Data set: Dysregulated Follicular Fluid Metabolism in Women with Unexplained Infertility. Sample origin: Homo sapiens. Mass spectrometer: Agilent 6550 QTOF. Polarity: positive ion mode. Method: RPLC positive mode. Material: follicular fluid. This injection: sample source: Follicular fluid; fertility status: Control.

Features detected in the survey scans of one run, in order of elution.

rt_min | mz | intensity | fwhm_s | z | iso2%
15.53 | 644.4866 | 1.4e3 | 51 | - | -
15.53 | 929.5222 | 1.3e3 | 33 | - | -
15.53 | 755.5282 | 1.3e3 | 14 | - | -
15.53 | 502.3160 | 1.3e3 | 19 | - | -
15.58 | 866.5298 | 5.5e3 | 191 | - | -
15.58 | 816.6301 | 4.0e3 | 128 | - | -
15.58 | 210.1318 | 2.5e3 | 165 | - | -
15.58 | 734.4035 | 2.3e3 | 173 | - | -
15.58 | 238.0965 | 2.1e3 | 213 | - | -
15.58 | 628.4912 | 2.1e3 | 130 | - | -
15.58 | 344.2090 | 1.7e3 | 22 | - | -
15.58 | 672.5189 | 1.5e3 | 76 | - | -
15.58 | 678.4702 | 1.4e3 | 22 | - | -
15.63 | 282.2752 | 7.4e3 | 223 | - | -
15.63 | 773.5789 | 5.3e3 | 67 | - | -
15.63 | 902.5081 | 2.2e3 | 190 | - | -
15.63 | 820.5179 | 1.3e3 | 36 | - | -
15.70 | 608.2587 | 2.2e3 | 214 | - | -
15.78 | 734.5604 | 2.5e4 | 201 | 1 | -
15.78 | 838.6698 | 3.2e3 | 69 | - | -
15.78 | 584.4684 | 2.7e3 | 253 | - | -
15.78 | 436.3929 | 2.7e3 | 201 | - | -
15.78 | 462.2866 | 2.7e3 | 30 | - | -
15.78 | 614.4749 | 2.3e3 | 255 | - | -
15.78 | 899.4833 | 2.3e3 | 183 | - | -
15.78 | 764.5801 | 2.3e3 | 45 | - | -
15.78 | 316.2072 | 2.0e3 | 138 | - | -
15.78 | 313.1867 | 1.9e3 | 158 | - | -
15.78 | 308.2030 | 1.8e3 | 138 | - | -
15.83 | 378.3521 | 2.4e3 | 191 | - | -
15.83 | 764.5881 | 2.3e3 | 31 | - | -
15.83 | 174.1252 | 1.8e3 | 91 | - | -
15.83 | 534.2942 | 1.6e3 | 63 | - | -
15.83 | 823.4618 | 1.5e3 | 89 | - | -
15.83 | 396.2529 | 1.2e3 | 30 | - | -
15.88 | 732.5443 | 1.0e4 | 201 | 1 | -
15.95 | 309.3215 | 2.1e3 | 147 | - | -
15.95 | 723.5241 | 1.9e3 | 187 | - | -
15.95 | 247.1405 | 1.4e3 | 70 | - | -
16.01 | 331.2124 | 1.2e4 | 197 | 1 | -
